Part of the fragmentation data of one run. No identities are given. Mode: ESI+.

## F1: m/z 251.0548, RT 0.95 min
strong (>30%): 177.0543 205.0492 219.0284 233.0440
medium (5-30%): 119.0492 147.0438 173.0231 175.0387 191.0335 206.0527

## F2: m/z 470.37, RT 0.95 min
strong (>30%): 114.0914 209.1646 227.1750 244.2015 322.2483 340.2585 357.2857 470.3695
medium (5-30%): 228.1593 453.3430

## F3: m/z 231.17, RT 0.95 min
strong (>30%): 85.9801 114.0914
medium (5-30%): 131.1178 213.1595 214.1438
weak (<5%): 55.0549 61.0113 101.0600 115.0949 148.9697

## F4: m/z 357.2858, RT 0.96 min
strong (>30%): 114.0914 131.1178 227.1750 244.2015 340.2583 357.2855
medium (5-30%): 96.0810 209.1646 228.1590 322.2481

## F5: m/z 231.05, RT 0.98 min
strong (>30%): 85.9800 114.0914
medium (5-30%): 55.0549 131.1178 213.1595 214.1437 231.0475
weak (<5%): 83.0496 101.0600 115.0947

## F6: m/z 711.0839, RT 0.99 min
strong (>30%): 321.9767 322.9843 334.9842
medium (5-30%): 209.0440 221.0437 307.9609 323.9868 333.9768 340.9953 418.0192

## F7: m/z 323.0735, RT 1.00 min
strong (>30%): 185.0417
medium (5-30%): 79.0216 161.0207 228.9278 245.9314 246.9391 263.9418 264.9788 282.9895 323.0719

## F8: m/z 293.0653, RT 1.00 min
strong (>30%): 85.0288 159.0437 187.0387 193.0493 215.0335 219.0648 221.0441 247.0596 263.0546 275.0544

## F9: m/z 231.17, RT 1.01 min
strong (>30%): 114.0914
medium (5-30%): 85.9800 131.1178 213.1593 214.1435
weak (<5%): 55.0549 83.0495 101.0598 115.0948

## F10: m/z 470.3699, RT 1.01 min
strong (>30%): 114.0914 209.1646 227.1750 244.2016 322.2484 340.2585 357.2858 470.3701
medium (5-30%): 228.1593 453.3432

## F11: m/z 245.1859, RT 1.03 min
strong (>30%): 114.0915 228.1592
medium (5-30%): 69.0704 96.0811 132.1019 167.9536 185.9642 227.1752 229.1627 245.1858

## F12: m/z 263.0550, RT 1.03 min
strong (>30%): 79.0217 175.0389 195.0288 217.0495 245.0443
medium (5-30%): 147.0439 189.0545 207.0650 230.0208 235.0599

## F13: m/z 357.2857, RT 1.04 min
strong (>30%): 114.0914 131.1178 227.1751 244.2016 340.2587 357.2856
medium (5-30%): 96.0810 209.1647 228.1590 339.2750

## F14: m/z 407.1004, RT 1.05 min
strong (>30%): 79.0216
weak (<5%): 63.9981 181.0495 233.0443 247.0584 262.0356 263.0554 396.9952

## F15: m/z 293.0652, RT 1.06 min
strong (>30%): 85.0288 159.0439 187.0386 193.0494 215.0337 219.0648 221.0442 247.0597 263.0547 275.0545

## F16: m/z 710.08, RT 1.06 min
strong (>30%): 321.9766 322.9843 333.9764 334.9842 418.0191
medium (5-30%): 221.0441 281.9815 307.9612 315.9651 400.0088

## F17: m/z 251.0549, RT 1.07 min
strong (>30%): 177.0544 205.0493 219.0286 233.0442
medium (5-30%): 119.0491 147.0439 173.0234 175.0388 191.0337 206.0533

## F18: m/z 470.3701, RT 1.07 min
strong (>30%): 114.0915 209.1647 227.1752 244.2017 322.2487 340.2589 357.2859 453.3434 470.3697
medium (5-30%): 228.1590

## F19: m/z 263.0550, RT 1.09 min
strong (>30%): 175.0388 195.0286 245.0441
medium (5-30%): 79.0217 147.0438 189.0543 207.0649 217.0493 230.0206 235.0598

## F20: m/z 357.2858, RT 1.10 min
strong (>30%): 114.0916 131.1180 227.1754 244.2020 340.2591 357.2861
medium (5-30%): 96.0812 209.1648 322.2491 339.2756

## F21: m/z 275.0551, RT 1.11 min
strong (>30%): 159.0441 187.0390 204.0418 205.0496 215.0340 219.0652 233.0444 247.0601 275.0551
medium (5-30%): 191.0704

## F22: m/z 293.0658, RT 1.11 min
strong (>30%): 85.0288 159.0439 187.0388 193.0495 215.0337 219.0651 221.0443 247.0600 263.0547 275.0546

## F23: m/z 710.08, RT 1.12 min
strong (>30%): 321.9771 322.9847 333.9771 334.9846 418.0198
medium (5-30%): 221.0445 281.9819 307.9610 339.9874 400.0086

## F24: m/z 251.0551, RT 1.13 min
strong (>30%): 177.0546 205.0495 219.0287 233.0443
medium (5-30%): 119.0493 147.0440 173.0231 175.0389 191.0337 206.0529

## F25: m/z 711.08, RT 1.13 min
strong (>30%): 321.9768 322.9845 334.9843
medium (5-30%): 221.0445 281.9810 282.9890 307.9613 323.9881 333.9767 418.0192

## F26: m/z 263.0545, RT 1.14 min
strong (>30%): 175.0385 195.0284 217.0490 245.0437
medium (5-30%): 147.0437 189.0541 207.0647 227.0332 230.0203 235.0594

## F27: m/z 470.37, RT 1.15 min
strong (>30%): 114.0913 209.1643 227.1748 244.2014 322.2479 340.2586 357.2852 453.3420 470.3694
medium (5-30%): 228.1586

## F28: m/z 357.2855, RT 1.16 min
strong (>30%): 114.0914 227.1749 244.2014 340.2588 357.2853
medium (5-30%): 96.0810 131.1177 209.1644 228.1589 322.2487

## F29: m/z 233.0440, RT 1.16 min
strong (>30%): 205.0492 233.0440
medium (5-30%): 145.0281 162.0308 173.0231 177.0544 190.0257 206.0526 218.0206
weak (<5%): 149.0594

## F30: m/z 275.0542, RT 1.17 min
strong (>30%): 159.0436 187.0384 204.0411 205.0489 215.0332 219.0646 233.0436 247.0594 275.0541
medium (5-30%): 232.0359

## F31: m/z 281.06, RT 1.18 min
strong (>30%): 175.0386 197.0440 207.0647 235.0594 245.0437 263.0544
medium (5-30%): 147.0438 153.0994 179.0334 193.0490

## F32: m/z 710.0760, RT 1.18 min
strong (>30%): 321.9767 322.9842 333.9764 334.9843 418.0190
medium (5-30%): 221.0444 281.9813 287.9715 315.9656 400.0088

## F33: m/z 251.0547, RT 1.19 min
strong (>30%): 177.0541 205.0489 219.0282 233.0437
medium (5-30%): 119.0489 147.0435 173.0228 175.0384 191.0333 206.0528

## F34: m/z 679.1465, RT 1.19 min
strong (>30%): 351.0678
medium (5-30%): 309.0441
weak (<5%): 127.0788 175.8746 321.6831

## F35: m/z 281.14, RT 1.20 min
strong (>30%): 153.0986 175.0376 197.0429 207.0636 235.0582 263.0524
medium (5-30%): 147.0426 179.0325 193.0480 245.0426

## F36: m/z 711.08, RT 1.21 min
strong (>30%): 321.9742 322.9816 334.9815
medium (5-30%): 63.8976 221.0422 281.9793 307.9594 323.9846 333.9740 418.0152

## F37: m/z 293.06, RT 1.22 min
strong (>30%): 85.0284 114.0909 159.0432 187.0379 193.0484 215.0327 219.0639 221.0431 247.0586 263.0535

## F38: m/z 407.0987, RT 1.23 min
strong (>30%): 79.0216
medium (5-30%): 233.0453 247.0594
weak (<5%): 72.0532 166.9761 181.0489 197.0441 221.0442 315.3519 330.8709

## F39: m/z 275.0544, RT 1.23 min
strong (>30%): 159.0437 187.0385 204.0412 205.0490 215.0333 219.0646 233.0437 247.0595 260.0310 275.0544

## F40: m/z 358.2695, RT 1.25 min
strong (>30%): 114.0913 227.1749 228.1589 245.1851 358.2684
medium (5-30%): 96.0810 132.1015 209.1646 340.2587 341.2407

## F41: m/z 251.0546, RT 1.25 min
strong (>30%): 177.0544 205.0493 219.0286 233.0441
medium (5-30%): 147.0440 173.0234 175.0387 190.0261 191.0337 206.0531

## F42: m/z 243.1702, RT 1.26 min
strong (>30%): 85.0651 114.0913
medium (5-30%): 113.0598 131.1177
weak (<5%): 84.9600 86.0603 96.0810 115.0947 208.1331 227.1753

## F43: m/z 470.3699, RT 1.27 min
strong (>30%): 114.0914 209.1646 227.1749 244.2015 322.2482 340.2583 357.2854 470.3698
medium (5-30%): 228.1594 453.3433

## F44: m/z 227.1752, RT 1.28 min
strong (>30%): 100.1123
medium (5-30%): 209.1646 227.1751
weak (<5%): 55.0548 83.0859 101.1154 114.0916 167.0033 167.0700

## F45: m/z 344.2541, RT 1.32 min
strong (>30%): 114.0914 227.1751
medium (5-30%): 96.0812 131.1178 228.1590 244.2016 326.2430 327.2258
weak (<5%): 115.0950 214.1436

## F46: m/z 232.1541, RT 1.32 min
strong (>30%): 114.0914
medium (5-30%): 55.0549 101.0599 132.1018 205.0492 214.1434
weak (<5%): 69.0704 96.0810 115.0755 115.0948

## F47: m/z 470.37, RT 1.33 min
strong (>30%): 114.0914 209.1645 227.1750 228.1590 322.2484 340.2586 357.2855
medium (5-30%): 358.2678 453.3427 470.3692

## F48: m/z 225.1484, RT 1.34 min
strong (>30%): 99.0443
medium (5-30%): 71.0496 107.0857 109.0650 121.1012 123.0804 123.1168 149.0959 167.1064 183.1376

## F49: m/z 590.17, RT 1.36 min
strong (>30%): 278.0595 279.0665
medium (5-30%): 123.0803 158.9738 167.1062 198.9686 239.0362 246.9896 257.0465 297.0779

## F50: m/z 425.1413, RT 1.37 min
strong (>30%): 425.1387
medium (5-30%): 64.0199 293.0988
weak (<5%): 221.0191 222.0814 263.0956 263.1230 275.0723 276.9184 281.1030

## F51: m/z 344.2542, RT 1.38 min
strong (>30%): 114.0914 227.1750
medium (5-30%): 96.0811 131.1178 228.1590 244.2017 326.2432 327.2257
weak (<5%): 115.0946 214.1436

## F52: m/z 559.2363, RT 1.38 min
strong (>30%): 559.2357
medium (5-30%): 247.1300 335.0947 427.1935
weak (<5%): 207.0990 248.1339 265.1329 275.0733 408.1674 428.1964

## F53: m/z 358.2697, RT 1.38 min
strong (>30%): 114.0914 227.1750 228.1590 245.1854
medium (5-30%): 96.0810 132.1017 209.1645 340.2586 341.2422 358.2694

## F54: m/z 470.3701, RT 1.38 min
strong (>30%): 114.0914 209.1646 227.1751 244.2015 322.2487 340.2587 357.2856 470.3696
medium (5-30%): 131.1178 453.3430

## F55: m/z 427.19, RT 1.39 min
strong (>30%): 427.1947
medium (5-30%): 247.1302
weak (<5%): 91.0550 114.0917 184.1336 203.0532 227.1759 265.1411 397.1854 409.1847

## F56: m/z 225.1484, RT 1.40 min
strong (>30%): 99.0443 107.0858 149.0960
medium (5-30%): 71.0497 109.0651 121.1013 123.0806 165.0064 167.1064 183.1379

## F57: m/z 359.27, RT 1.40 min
strong (>30%): 114.0915 227.1751 228.1591 245.1857
medium (5-30%): 96.0810 132.1019 209.1647 229.1624 341.2393 359.2729

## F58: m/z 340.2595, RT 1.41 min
strong (>30%): 96.0811 114.0915 209.1647 227.1751 340.2607
medium (5-30%): 69.0704 113.1075 226.1914 228.1593 322.2482

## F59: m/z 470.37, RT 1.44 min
strong (>30%): 114.0915 209.1646 227.1752 244.2018 322.2486 340.2590 357.2860 470.3702
medium (5-30%): 228.1592 453.3435

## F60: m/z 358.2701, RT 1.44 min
strong (>30%): 114.0915 227.1752 228.1593 245.1857 358.2693
medium (5-30%): 96.0811 132.1020 209.1647 340.2589 341.2425

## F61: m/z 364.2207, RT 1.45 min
strong (>30%): 346.2099 364.2206
medium (5-30%): 347.2132
weak (<5%): 292.1992

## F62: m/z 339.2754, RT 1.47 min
strong (>30%): 339.2751
medium (5-30%): 96.0811 114.0914 209.1647 227.1751
weak (<5%): 113.1075 131.1177 177.0542 226.1911 322.2486

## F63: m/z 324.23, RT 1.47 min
strong (>30%): 114.0914 152.1068 176.1067 194.1174
medium (5-30%): 98.0603 110.0602 121.0285 131.1178 166.1224 193.1335

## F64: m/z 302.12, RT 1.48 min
strong (>30%): 62.0191 114.0914 115.0948
medium (5-30%): 71.9297 131.1176 151.9591 161.9428 182.0807 223.9429 228.1782

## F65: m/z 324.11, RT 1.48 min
strong (>30%): 114.0915 152.1068 176.1068 194.1174
medium (5-30%): 98.0603 110.0602 131.1178 166.1223 193.1334 324.1052

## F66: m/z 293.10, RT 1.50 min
strong (>30%): 114.0914
medium (5-30%): 96.0810 115.0948 191.9535 209.1645 227.1749 228.1589
weak (<5%): 69.0705 113.1073 226.1917

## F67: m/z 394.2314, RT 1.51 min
strong (>30%): 394.2310
medium (5-30%): 266.1835
weak (<5%): 267.1866 376.2188 377.2025

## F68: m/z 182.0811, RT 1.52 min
strong (>30%): 108.0809 125.0597 126.0549 136.0755 164.0703 182.0809
medium (5-30%): 95.0495 123.0440 126.0913 154.0860

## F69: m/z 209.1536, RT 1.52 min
strong (>30%): 83.0496 109.0650
medium (5-30%): 55.0549 95.0495 99.0444 121.1013 149.0960 151.1116 153.0909 167.1430

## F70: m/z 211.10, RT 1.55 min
strong (>30%): 137.0595
medium (5-30%): 98.0602 99.0442 109.0649 110.0682 138.0628 147.0438 151.0751 179.0698 194.1176

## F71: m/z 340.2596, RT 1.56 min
strong (>30%): 96.0811 114.0915 209.1647 227.1751 322.2486 340.2588
medium (5-30%): 69.0703 113.1076 226.1911 228.1591

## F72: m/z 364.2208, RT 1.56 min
strong (>30%): 346.2098 364.2177
medium (5-30%): 347.2127

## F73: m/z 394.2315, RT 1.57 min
strong (>30%): 394.2310
medium (5-30%): 266.1836
weak (<5%): 63.9040 267.1859 377.2074

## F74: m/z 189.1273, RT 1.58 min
strong (>30%): 171.1167 189.1273
medium (5-30%): 79.0218 105.0703 119.0857 144.9469 145.1010 147.0802 147.1166 156.0933

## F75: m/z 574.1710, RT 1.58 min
strong (>30%): 109.0650 173.9607 185.9610 191.1431 198.9687 215.9715 233.9821 245.9817 246.9902 264.0804

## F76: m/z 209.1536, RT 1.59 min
strong (>30%): 109.0649
medium (5-30%): 57.0705 95.0494 99.0443 110.0684 133.1011 135.0804 153.0908 191.1429 209.1530

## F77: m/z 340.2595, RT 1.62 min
strong (>30%): 96.0811 114.0915 209.1647 227.1750 322.2485 340.2589
medium (5-30%): 113.1075 210.1676 226.1911 228.1588

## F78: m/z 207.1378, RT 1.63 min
strong (>30%): 95.0858 105.0701 119.0855 121.1012 123.0804 147.1166 149.0959 161.1322 189.1272 207.1376

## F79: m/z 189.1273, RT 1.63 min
strong (>30%): 156.0932 171.1167 189.1273
medium (5-30%): 105.0701 119.0857 145.1011 147.0804 147.1167 159.1168 174.1038

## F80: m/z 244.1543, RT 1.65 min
strong (>30%): 85.0652 113.0599 114.0915
medium (5-30%): 132.1019 166.9950
weak (<5%): 115.0948 123.0805 183.9687 185.0058 227.1749

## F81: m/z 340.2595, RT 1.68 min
strong (>30%): 96.0810 113.1074 114.0914 209.1646 227.1751 340.2585
medium (5-30%): 69.0703 226.1909 228.1590 322.2484

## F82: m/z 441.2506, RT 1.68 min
strong (>30%): 194.1023 207.1101 320.1941 377.2519 426.2265 441.2504
medium (5-30%): 221.1257 235.1413 321.1978 334.2097

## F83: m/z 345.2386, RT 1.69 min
strong (>30%): 114.0915 228.1592
medium (5-30%): 96.0811 132.1019 227.1754 245.1860 327.2276
weak (<5%): 115.0949 137.0596 229.1624

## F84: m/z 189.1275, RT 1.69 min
strong (>30%): 156.0932 171.1166 189.1272
medium (5-30%): 119.0856 145.1011 147.0803 147.1165 159.1165 172.1199 174.1037

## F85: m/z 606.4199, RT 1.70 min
strong (>30%): 606.4205
weak (<5%): 362.2397 380.2522 493.3364

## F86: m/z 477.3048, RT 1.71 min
strong (>30%): 459.2938 477.3043
medium (5-30%): 460.2968
weak (<5%): 405.2827

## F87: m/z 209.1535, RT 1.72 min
strong (>30%): 109.0650
medium (5-30%): 95.0494 99.0443 131.0854 133.1010 135.0804 149.0959 153.0908 191.1429 209.1531

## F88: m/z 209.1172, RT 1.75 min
strong (>30%): 107.0857 109.0649 121.0649 121.1012 131.0855 145.1010 149.0959 163.1115 191.1064 209.1166

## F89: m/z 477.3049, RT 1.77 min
strong (>30%): 459.2940 477.3046
medium (5-30%): 460.2973
weak (<5%): 89.0602 205.0468

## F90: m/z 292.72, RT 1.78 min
strong (>30%): 114.0915
medium (5-30%): 96.0811 209.1645 219.0649 228.1592 243.0284 247.0598
weak (<5%): 113.1076 227.1748 263.0546

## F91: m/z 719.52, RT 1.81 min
strong (>30%): 718.5193 719.5177

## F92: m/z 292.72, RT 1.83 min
strong (>30%): 114.0915
medium (5-30%): 96.0811 209.1646 227.1754 228.1593
weak (<5%): 69.0704 113.1076 115.0948 226.1912 243.0288

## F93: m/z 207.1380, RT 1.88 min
strong (>30%): 85.0289 123.1169 149.0961 207.1379
medium (5-30%): 107.0858 109.1014 119.0857 121.1013 147.1168 189.1272

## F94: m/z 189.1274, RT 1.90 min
strong (>30%): 147.1168 156.0934 171.1167 189.1273
medium (5-30%): 105.0701 119.0856 145.1011 147.0806 159.1167 174.1039

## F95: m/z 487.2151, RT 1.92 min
strong (>30%): 487.2148
medium (5-30%): 114.0914 335.0945 355.1718
weak (<5%): 227.1770 228.1597 229.1626 275.0739 333.0788 336.0985

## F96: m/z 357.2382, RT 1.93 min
strong (>30%): 114.0915
medium (5-30%): 85.0652 96.0811 113.0599 132.1019 190.1225 208.1331 227.1752 228.1592 245.1858

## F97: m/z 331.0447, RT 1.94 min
strong (>30%): 299.0182 316.0210 331.0444
medium (5-30%): 271.0232 300.0224
weak (<5%): 253.0125 317.0239

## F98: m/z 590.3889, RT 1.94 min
strong (>30%): 572.3778 590.3882
medium (5-30%): 573.3813

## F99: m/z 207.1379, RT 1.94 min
strong (>30%): 85.0288 95.0859 107.0858 119.0857 123.0805 123.1169 147.1167 149.0960 189.1272 207.1377

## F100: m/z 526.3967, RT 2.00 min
strong (>30%): 114.0916
medium (5-30%): 131.1180 209.1648 226.1913 227.1754 228.1594 244.2019 340.2589 341.2425 357.2861

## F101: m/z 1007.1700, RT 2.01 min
strong (>30%): 185.0423 353.0266 515.0801
medium (5-30%): 264.8376 311.9068 331.0453 332.0484 338.0034
weak (<5%): 244.1924 367.0251

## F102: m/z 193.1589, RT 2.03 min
strong (>30%): 95.0860 107.0859 109.1015 119.0857 123.0806 133.1013 135.1169 175.1482 178.0261 193.1588

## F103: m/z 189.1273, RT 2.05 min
strong (>30%): 171.1166 189.1272
medium (5-30%): 105.0700 119.0856 145.1011 147.0802 147.1167 156.0932 159.1166 174.1038

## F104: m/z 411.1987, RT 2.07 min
strong (>30%): 411.1989
medium (5-30%): 114.0915
weak (<5%): 63.9780 63.9815 96.0811 131.1184 209.1648 227.1758 228.1597 322.2496

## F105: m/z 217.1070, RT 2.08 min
strong (>30%): 111.0442 155.0700 173.0806
medium (5-30%): 55.0549 83.0495 89.0600 101.0599 127.0753 157.0107 217.1067

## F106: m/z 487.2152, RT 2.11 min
strong (>30%): 335.0945 487.2148
medium (5-30%): 114.0914 355.1724
weak (<5%): 203.0525 228.1589 275.0743 336.0984 341.2441 356.1765

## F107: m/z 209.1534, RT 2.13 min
strong (>30%): 109.0650
medium (5-30%): 95.0495 99.0443 110.0683 133.1012 135.0804 153.0909 191.1428
weak (<5%): 57.0706 71.0497

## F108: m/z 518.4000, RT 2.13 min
strong (>30%): 114.0915
medium (5-30%): 96.0811 115.0949 131.1179 209.1647 226.1912 227.1751 228.1593 322.2486 339.2748

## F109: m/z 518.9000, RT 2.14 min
strong (>30%): 114.0913
medium (5-30%): 96.0810 115.0948 209.1645 226.1907 227.1748 228.1588 322.2482 339.2748
weak (<5%): 69.0704

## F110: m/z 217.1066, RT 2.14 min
strong (>30%): 111.0441 155.0700 173.0806
medium (5-30%): 55.0549 83.0495 89.0601 101.0599 127.0754 157.0106 217.1066

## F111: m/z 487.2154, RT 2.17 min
strong (>30%): 487.2152
medium (5-30%): 335.0950 355.1729
weak (<5%): 114.0916 203.0529 275.0735 336.0983 356.1759

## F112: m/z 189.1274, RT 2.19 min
strong (>30%): 171.1168 189.1274
medium (5-30%): 119.0857 131.0855 145.1012 147.0805 147.1169 156.0934 159.1168 174.1040

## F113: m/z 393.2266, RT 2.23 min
strong (>30%): 179.1064 197.1170
medium (5-30%): 135.1166 161.0959 198.1208
weak (<5%): 107.0858 114.0914 133.1011 180.1100

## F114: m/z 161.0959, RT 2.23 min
strong (>30%): 105.0700 133.1010 161.0958
medium (5-30%): 91.0545 118.0652 119.0856 131.0854 134.1041
weak (<5%): 143.0852 146.0724

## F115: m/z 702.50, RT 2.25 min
strong (>30%): 701.4929 702.4959

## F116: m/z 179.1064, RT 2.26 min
strong (>30%): 107.0857 133.1010 179.1064
medium (5-30%): 93.0701 105.0700 121.0645 161.0959
weak (<5%): 109.1013 119.0855 134.9559

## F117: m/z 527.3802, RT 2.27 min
strong (>30%): 114.0914 228.1591
medium (5-30%): 96.0810 209.1645 227.1750 245.1854 340.2587 341.2423 358.2694
weak (<5%): 322.2483

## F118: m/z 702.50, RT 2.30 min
strong (>30%): 701.4938 702.4968

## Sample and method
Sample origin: Euphorbiaceae
Instrument: Q-Exactive Plus
Preparation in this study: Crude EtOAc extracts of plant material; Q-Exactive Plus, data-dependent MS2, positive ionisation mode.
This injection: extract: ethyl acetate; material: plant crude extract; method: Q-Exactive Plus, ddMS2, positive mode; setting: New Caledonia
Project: New Caledonian Euphorbiaceae part1
MassIVE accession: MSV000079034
